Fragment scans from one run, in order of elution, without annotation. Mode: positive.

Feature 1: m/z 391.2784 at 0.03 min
71.0930:69 113.0525:252 148.9915:824 166.9630:194 260.9832:245 279.1000:999

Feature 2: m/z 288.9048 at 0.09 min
106.0849:145 178.0686:45 179.0403:63 191.0213:469 201.0165:143 227.1968:82 265.9374:101 279.9526:999 280.8072:60

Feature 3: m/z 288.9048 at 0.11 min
106.1097:448 107.0555:50 163.2031:63 177.0695:73 216.0743:99 220.0667:77 227.2294:204 244.0247:169 244.9698:89 253.0367:104 260.9401:45 262.0439:999 271.1707:374 280.0493:78

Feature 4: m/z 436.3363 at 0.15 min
98.9830:999 149.0214:59 208.9504:53 210.9469:324 212.9441:201 318.8518:93 320.8491:78 324.9102:45 348.0260:70 371.7342:44 408.7834:64 409.7817:824 419.7773:187

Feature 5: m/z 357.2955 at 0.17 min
115.0373:45 227.9221:176 237.9171:52 267.9640:317 276.8116:71 278.8098:150 286.8066:41 288.8049:78 298.8423:54 316.8538:999 317.8564:47 326.8489:283 333.8879:161 348.8788:52

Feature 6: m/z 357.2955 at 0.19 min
114.9749:327 133.0500:207 227.1381:159 244.0051:60 245.0952:999 311.0976:40 312.0350:77 315.8900:87 330.6675:105 339.1342:61 340.0963:130

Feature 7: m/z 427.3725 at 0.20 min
101.0585:414 111.0426:999 128.9514:46 129.0529:744 136.0597:102 147.0634:59 164.9190:58 269.2071:136 286.8330:60 372.8793:90 372.9165:70

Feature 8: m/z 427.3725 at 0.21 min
111.0400:42 128.9183:142 269.1416:999 287.2227:269

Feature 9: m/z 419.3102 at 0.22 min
138.9910:125 140.9891:115 149.0214:283 156.9463:130 318.8521:280 320.8502:333 363.8964:223 365.7440:505 369.7398:999 375.7394:218 379.7352:567 392.7899:209 396.7860:146 409.7816:548

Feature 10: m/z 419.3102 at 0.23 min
85.0353:124 127.0173:621 149.0439:106 274.0167:60 275.0726:999 293.1660:665 374.0849:64 374.9207:118 375.8602:51 378.7334:171 391.7805:184 392.8559:59 401.1959:181 402.1322:110

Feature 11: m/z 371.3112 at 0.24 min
101.0583:548 111.0425:999 116.9664:227 129.0528:760 138.9906:212 195.0330:458 227.9213:200 276.8119:380 278.8098:240 285.0059:512 286.8059:227 316.8533:480 344.8851:261 348.9030:137

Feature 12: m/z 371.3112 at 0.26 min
128.9470:230 146.9807:260 241.0925:282 259.1517:999 353.0430:55 355.0478:786

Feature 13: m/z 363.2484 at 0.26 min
119.1359:49 120.8526:46 144.0606:80 149.0211:571 187.1408:52 231.9182:111 265.9397:66 271.9606:307 316.1599:59 322.8479:999 332.8419:255 340.6977:56 340.8535:86 354.8679:150

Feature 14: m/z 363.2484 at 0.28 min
148.9842:207 247.0591:999 265.1952:102 321.8765:69 345.0791:169 346.0056:47

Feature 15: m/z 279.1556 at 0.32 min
95.0844:249 98.9742:646 102.9664:300 109.1003:240 121.0993:180 149.0210:999 179.0324:333 181.0301:179 191.8851:197 201.0435:244 209.8960:187 220.9135:180 255.9523:233 261.2154:297

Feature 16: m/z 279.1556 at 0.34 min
148.9903:222 166.9667:106 204.9991:999 219.0800:53 233.1040:51 234.8351:57 237.8697:72 251.2321:51 261.1716:206

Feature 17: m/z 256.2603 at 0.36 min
83.0959:72 95.0593:78 149.1810:144 196.1683:104 202.2291:80 210.1342:96 212.8848:101 214.8742:140 215.8275:334 220.0895:238 221.1671:98 228.2729:128 238.0878:999 239.1759:689

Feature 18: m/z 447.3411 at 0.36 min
125.9617:43 138.9908:101 149.0218:134 179.0335:155 181.0316:75 265.2704:41 280.8673:43 318.8526:125 328.8486:54 356.8928:134 358.8936:503 407.7834:999 417.7807:180

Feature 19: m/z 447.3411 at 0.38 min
99.0317:91 141.0449:610 149.0381:96 289.2546:532 307.1411:490 359.3962:52 384.8936:61 387.9969:68 405.0438:87 405.9160:188 428.6884:137 429.4817:125 430.1117:228 431.1331:999

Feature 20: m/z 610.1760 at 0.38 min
149.0429:225 167.0532:46 221.0812:327 239.0917:122 266.9954:72 281.0471:169 285.0063:383 299.0576:190 344.9734:41 355.0652:999 400.9787:120 415.0316:86 418.9894:64

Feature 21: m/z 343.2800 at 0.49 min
229.9203:107 231.9188:50 302.8403:59 316.8541:196 318.8508:59 319.8528:90 320.8500:999 330.8456:278

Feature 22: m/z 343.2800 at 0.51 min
119.0319:367 227.2206:82 231.0769:999 240.2342:232 243.0963:776 280.2122:82 283.1641:112 298.2172:86 299.1588:104 299.9301:117 301.9214:304 302.8672:268 325.0180:364 326.0880:187

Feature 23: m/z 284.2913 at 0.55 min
110.9842:44 168.1748:58 208.1208:63 210.9283:47 214.2115:67 220.1870:45 222.9951:129 239.1162:161 241.9655:87 243.0052:111 243.9529:57 249.2779:87 266.1298:676 267.1491:999

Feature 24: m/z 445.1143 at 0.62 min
106.9681:58 149.0433:85 179.0327:160 185.9741:50 242.7326:50 316.8529:192 326.8470:73 341.0127:195 356.8951:605 359.0229:245 363.7146:56 405.7849:999 415.7791:248 421.8462:76

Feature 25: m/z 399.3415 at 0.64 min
98.9828:50 101.0583:269 101.0947:98 111.0425:529 129.0528:438 143.0083:150 199.0698:999 255.1921:94 299.1568:397 367.7425:206 376.7441:45 377.7343:100

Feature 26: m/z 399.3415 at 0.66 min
129.0444:154 199.1192:114 255.1207:862 273.1537:185 299.1242:999 338.8596:46 357.7961:60 358.8376:42 381.1301:87 382.2036:72

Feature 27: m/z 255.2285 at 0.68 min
95.0843:376 97.1000:158 109.0996:255 121.0996:202 123.1149:161 135.1151:178 137.1305:127 149.1298:150 227.9219:656 231.9181:999 237.1810:160 237.9174:228 241.9136:272 255.2283:766

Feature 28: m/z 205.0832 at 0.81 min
133.0103:47 134.0739:42 135.1028:112 149.1894:225 164.0355:999 187.1626:477 188.0918:275

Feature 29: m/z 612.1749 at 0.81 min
149.0434:238 221.0813:316 223.0761:118 229.9218:134 281.0453:165 283.0460:87 285.0049:221 287.0038:149 301.0555:125 320.8521:86 355.0654:557 356.0678:254 357.0632:999 402.9797:123

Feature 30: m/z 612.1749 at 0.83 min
221.0026:52 281.1533:52 355.0447:570 356.2079:531 357.0558:999 371.2539:81 373.2651:62 548.9867:56 551.8571:44 575.9158:56 579.2902:123 593.7807:134 594.6161:65 595.2726:179

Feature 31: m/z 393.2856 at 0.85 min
113.1307:324 149.0052:412 149.9658:458 151.0973:597 263.0641:450 280.2238:769 281.1621:999 330.9363:311 349.8747:271 351.8571:503 352.7328:359 365.8219:368 374.8341:683 384.3157:298

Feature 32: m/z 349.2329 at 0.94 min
148.9629:423 195.0474:112 216.9644:59 233.0955:999 235.2057:86 247.1261:748 265.1389:106 289.1443:147 291.1340:129 307.9426:238 308.7979:129 331.2069:473 332.1272:150 340.3258:73

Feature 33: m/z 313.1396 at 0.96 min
91.0529:269 101.0582:230 111.0425:993 115.9629:340 129.0528:699 183.0987:706 255.8852:563 271.1624:408 274.8638:206 280.8075:999 289.8093:368 290.8036:424 303.8229:306 303.8562:240

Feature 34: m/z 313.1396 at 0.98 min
111.0877:121 128.9787:201 147.1104:124 183.0942:140 201.0931:147 205.0413:586 239.0888:324 263.2089:135 267.3085:513 277.2580:165 285.8190:147 295.0978:999 296.0869:177 304.2535:219

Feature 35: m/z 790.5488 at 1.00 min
512.4342:66 605.7640:999 722.3466:58 731.0939:107 747.7562:137 754.7393:103 772.7579:266 773.6792:88 778.5972:73

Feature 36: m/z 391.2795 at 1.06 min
71.0806:65 113.0558:268 148.9640:907 166.9440:187 261.0175:269 279.0813:999

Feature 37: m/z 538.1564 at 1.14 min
283.0833:124 479.0634:47 496.7731:61 505.1732:433 519.8581:77 521.0807:999

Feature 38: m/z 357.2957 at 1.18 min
115.0374:215 227.9217:65 267.9638:397 298.8427:46 316.8536:999 326.8490:255

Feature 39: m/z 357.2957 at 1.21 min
115.0441:325 132.9363:197 227.1103:222 245.1357:999 297.0142:64 315.8170:81 316.8623:59 339.1164:102 340.1019:84

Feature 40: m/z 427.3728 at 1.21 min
101.0585:507 111.0426:999 129.0529:644 136.0597:82 147.0636:52 269.2078:71

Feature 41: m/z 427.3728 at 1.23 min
128.9754:128 269.1325:999 287.2052:257

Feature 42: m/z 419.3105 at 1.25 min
127.0210:692 149.0660:238 220.9337:53 275.0499:999 293.1055:480 358.8144:54 377.8647:88 378.7227:112 391.8065:90 401.0479:257 401.9559:146

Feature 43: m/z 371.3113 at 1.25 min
101.0585:454 111.0426:999 116.9660:48 120.9806:54 129.0529:939 138.9900:71 147.0632:135 195.0336:150 214.8180:47 285.0047:209 316.8538:88 348.8987:121 355.0662:117 361.9540:103

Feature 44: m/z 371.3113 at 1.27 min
111.1403:42 128.9732:183 147.0107:163 241.0899:273 259.1695:999 354.1375:41 355.1124:304

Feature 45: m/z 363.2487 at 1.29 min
148.9770:118 247.0772:999 265.1113:157 323.1019:58 344.9373:239 346.0417:63 346.9190:41

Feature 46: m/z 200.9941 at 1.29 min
100.9556:78 108.0432:61 114.0536:57 115.9790:54 118.9659:102 133.9890:71 136.9529:60 142.0016:77 155.8805:41 157.0247:115 159.9680:999 177.9782:256

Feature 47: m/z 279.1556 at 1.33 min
93.9266:108 98.9745:101 123.1156:118 133.1275:95 146.0652:101 149.0214:999 179.0324:109 225.0892:88 229.9216:161 234.8905:137 255.9100:120 261.2173:261 265.8330:89 279.1582:334

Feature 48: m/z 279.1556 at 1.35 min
149.0431:205 167.0145:169 201.0659:42 205.0536:999 237.8954:206 251.1451:54 261.2218:301 261.8877:40

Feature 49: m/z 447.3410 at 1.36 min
138.9902:66 149.0210:83 179.0325:152 181.0320:52 318.8527:133 356.8945:131 358.8940:431 389.7747:43 407.7834:999 417.7782:175

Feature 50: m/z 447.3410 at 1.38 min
141.0073:815 287.7868:181 289.0492:999 307.1715:755 384.0145:132 384.8644:109 387.1686:222 387.8481:101 391.2415:127 402.8878:130 411.9394:105 428.9597:293 430.2379:179 431.0422:662

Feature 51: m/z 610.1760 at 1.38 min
149.0427:199 221.0812:315 229.9200:45 239.0915:110 266.9945:47 281.0468:170 285.0060:293 299.0579:185 344.9712:54 355.0652:999 400.9792:90 415.0305:97 418.9894:72

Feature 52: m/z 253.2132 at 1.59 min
111.1173:64 121.1219:54 175.0287:107 177.0498:52 181.1497:75 193.0470:164 194.9326:129 197.1719:55 207.2045:191 209.0947:54 211.0976:61 217.0937:342 225.2876:101 235.2118:999

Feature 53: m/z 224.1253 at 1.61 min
139.1162:111 147.0224:90 149.0913:94 160.1345:126 161.1718:94 165.0569:253 178.1183:999 179.1434:294 180.2128:99 183.1586:127 196.2049:55 206.1782:459 206.9507:255

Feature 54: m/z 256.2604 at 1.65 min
142.9873:53 166.1837:50 168.1275:84 185.0439:176 196.1247:158 198.1962:67 211.0984:75 213.9691:92 214.8983:170 215.8533:140 220.1596:241 221.1326:52 238.2104:999 239.1254:403

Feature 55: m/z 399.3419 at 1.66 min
98.9828:70 101.0585:300 101.0947:107 111.0426:746 129.0529:554 143.0087:125 147.0631:77 164.9165:48 199.0699:999 255.1914:81 299.1573:285 327.7221:46 367.7416:179 377.7359:72

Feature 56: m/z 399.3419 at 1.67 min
129.0102:159 199.0771:98 255.1151:999 273.1967:217 299.1017:898 358.7276:42 381.1407:113 381.9672:65

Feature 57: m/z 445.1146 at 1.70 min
179.0327:210 295.7666:59 316.8535:218 341.0133:249 356.8951:574 359.0236:284 374.1660:66 385.9242:56 405.7853:999 415.7805:149 416.9017:54

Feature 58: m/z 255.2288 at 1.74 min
95.0845:135 97.0999:100 109.0998:153 123.1151:132 135.1150:129 213.9078:76 219.2074:106 227.9219:296 231.9183:628 237.1811:127 237.2155:86 237.9169:77 241.9144:189 255.2282:999

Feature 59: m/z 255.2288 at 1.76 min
123.1048:50 129.1458:49 141.0483:46 195.1540:113 209.2042:89 211.0760:40 213.8234:95 219.1781:186 237.1783:999

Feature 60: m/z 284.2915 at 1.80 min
133.0731:46 135.9612:54 159.0882:57 195.9271:62 207.2590:59 224.1085:46 225.1216:76 239.0939:225 240.0182:58 242.8781:148 248.2906:222 256.1265:81 266.2501:999 267.1447:866

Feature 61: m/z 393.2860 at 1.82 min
114.1403:303 148.9761:386 149.9649:491 151.0302:390 280.0924:465 281.2060:999 308.1104:174 330.6604:177 333.0185:434 349.8998:197 352.9157:333 365.9045:318 375.1966:976 376.2272:304

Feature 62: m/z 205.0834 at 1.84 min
97.0783:125 123.0932:45 135.0678:143 159.1844:242 163.8497:971 169.2095:45 170.1514:169 177.1811:80 187.1344:999 188.0370:100

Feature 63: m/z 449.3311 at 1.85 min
102.9442:57 109.0746:98 179.0319:89 179.1748:59 181.0309:100 241.2106:64 265.0022:53 278.0641:50 318.8464:108 358.8919:273 360.8921:350 408.7836:120 409.7809:999 419.7777:197

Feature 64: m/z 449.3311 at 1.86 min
109.0820:141 148.9984:91 309.3026:90 333.0385:153 361.7848:112 386.0264:402 388.7965:133 389.8000:174 400.7298:124 404.6547:208 431.1581:999 432.0872:444 433.0736:607 443.9547:167

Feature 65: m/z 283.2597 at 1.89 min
95.0845:196 109.0995:136 111.1150:88 121.0990:75 123.1152:101 133.0843:163 135.1147:93 227.9243:59 247.2386:87 259.9662:119 265.2121:150 265.2474:96 278.8098:200 283.2592:999

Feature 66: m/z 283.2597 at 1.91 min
133.0794:42 237.2726:45 242.0696:119 247.2394:148 265.1786:999 266.1780:152

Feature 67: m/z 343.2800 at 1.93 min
229.9194:113 240.2289:58 302.8377:45 316.8545:128 318.8496:59 319.8513:84 320.8501:999 330.8458:269

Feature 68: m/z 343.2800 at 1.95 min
101.0300:197 119.1321:413 163.0725:96 199.1204:101 231.1417:999 243.0991:491 280.0128:312 299.2238:115 300.0280:203 301.8344:155 302.8952:316 325.1182:321 326.1808:348 327.0036:104

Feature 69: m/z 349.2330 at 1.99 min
148.9857:308 219.2459:100 233.1059:990 247.1467:999 251.0966:189 253.2256:130 264.8180:119 285.9086:121 286.8057:152 305.2136:197 307.8567:113 331.3985:814 332.2156:301 340.8977:183

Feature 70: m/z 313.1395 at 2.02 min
95.0844:207 95.0911:155 101.0583:401 111.0424:999 129.0529:381 161.8156:152 161.9288:149 183.0991:173 251.8429:145 255.8849:183 271.1620:426 276.8120:175 280.8080:387 290.8006:317

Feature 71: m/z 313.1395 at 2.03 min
111.1054:192 129.1013:149 149.1190:201 183.0792:608 201.1305:375 205.0682:688 239.1443:213 252.9431:313 257.1609:253 267.2889:314 271.9011:299 285.3324:345 295.1678:999 296.3405:176

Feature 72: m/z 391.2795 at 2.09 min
113.0443:286 148.9975:837 167.0022:165 261.0358:226 279.1002:999

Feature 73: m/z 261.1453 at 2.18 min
123.0896:108 153.1640:91 187.1011:79 198.9984:272 200.9811:266 215.0832:290 216.9712:283 217.8471:250 219.8036:130 225.9107:153 227.1512:94 233.1478:168 243.1616:999 244.1805:180

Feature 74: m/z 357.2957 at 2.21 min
115.0375:283 227.9216:54 267.9641:450 298.8416:45 316.8538:999 326.8487:312

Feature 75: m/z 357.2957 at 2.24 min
113.1000:55 115.0171:349 133.0470:212 227.1146:171 245.1329:999 315.7883:103 339.0724:167 340.0915:106

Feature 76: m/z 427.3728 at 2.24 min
101.0585:477 111.0426:999 129.0529:707 136.0604:70 147.0628:58 269.2072:81

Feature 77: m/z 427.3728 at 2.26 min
111.0029:45 129.0001:136 269.1386:999 287.1493:251

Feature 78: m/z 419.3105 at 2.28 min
127.1003:590 148.9713:184 275.0996:999 293.0825:380 356.8555:44 358.8321:54 359.8636:45 376.7981:47 377.9215:49 378.7287:44 401.1286:148 401.9375:77

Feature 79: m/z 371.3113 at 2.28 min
101.0585:431 111.0427:999 116.9666:58 128.9541:44 129.0529:992 138.9917:100 147.0635:181 195.0331:213 201.1007:43 233.7345:41 285.0059:152 310.7841:46 355.0648:92

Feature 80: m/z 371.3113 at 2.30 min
128.9789:208 147.0030:225 241.1078:238 259.1553:999 354.2001:51 355.1385:314

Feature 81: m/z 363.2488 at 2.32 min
99.1106:261 149.0538:175 247.1064:999 265.1856:267 345.0831:137 345.9814:45

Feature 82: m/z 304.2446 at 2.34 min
242.0453:160 243.9199:340 245.1035:52 248.0982:69 263.0358:205 268.1375:140 277.1066:148 280.8709:50 285.9973:423 287.0578:999

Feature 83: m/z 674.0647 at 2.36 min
162.9903:115 192.9639:72 219.9746:113 222.9325:214 249.0133:115 251.0290:85 277.0081:999 279.0239:182 295.0183:117 305.9689:117 322.9814:116 323.0149:918 324.0029:99 369.0002:257

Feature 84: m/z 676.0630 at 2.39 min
164.9885:118 221.9727:103 224.9306:239 251.0115:119 277.0079:268 279.0059:999 281.0217:187 297.0166:116 307.9665:121 323.0142:230 324.9807:127 325.0132:904 326.0006:98 370.9980:269

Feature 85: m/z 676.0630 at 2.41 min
324.9852:153 326.0934:46 368.9910:121 370.0841:53 370.9903:999

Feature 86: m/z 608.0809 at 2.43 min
138.0299:103 168.0447:84 186.0174:120 204.0315:999 405.0091:641 591.3336:43

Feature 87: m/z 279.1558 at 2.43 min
95.0845:106 109.0996:192 121.1005:148 138.9912:140 149.0210:999 179.0326:829 181.0311:540 197.9778:135 214.8332:118 217.0531:132 229.9191:226 255.9106:273 266.2395:125 279.1586:270

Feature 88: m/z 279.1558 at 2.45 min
148.9594:250 167.0374:163 205.0487:999 251.1550:60 261.2294:433

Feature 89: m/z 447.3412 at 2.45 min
120.9806:82 138.9910:216 140.9890:57 149.0217:88 179.0328:159 267.9641:87 316.8540:258 318.8522:625 328.8477:189 356.8953:158 358.8943:458 367.7420:133 407.7835:999 417.7789:268

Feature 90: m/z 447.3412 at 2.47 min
177.1773:69 289.1736:999 307.1857:706 327.2012:109 328.2389:74 384.1809:62 387.0914:63 389.3267:188 402.2586:109 406.3565:59 419.6963:79 429.2942:562 430.2868:476 431.0882:787

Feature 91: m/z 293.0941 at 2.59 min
160.0201:999 247.0011:126 275.1105:137

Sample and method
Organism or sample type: Homo sapiens
Mass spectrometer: LTQ Orbitrap Velos
Method: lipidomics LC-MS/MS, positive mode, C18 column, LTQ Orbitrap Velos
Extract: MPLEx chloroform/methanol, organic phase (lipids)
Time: 7 h
Material: cultured lung cells, lipid extract
Strain: Calu-3
Treatment: pandemic H1N1 influenza virus (Cal04)
Project: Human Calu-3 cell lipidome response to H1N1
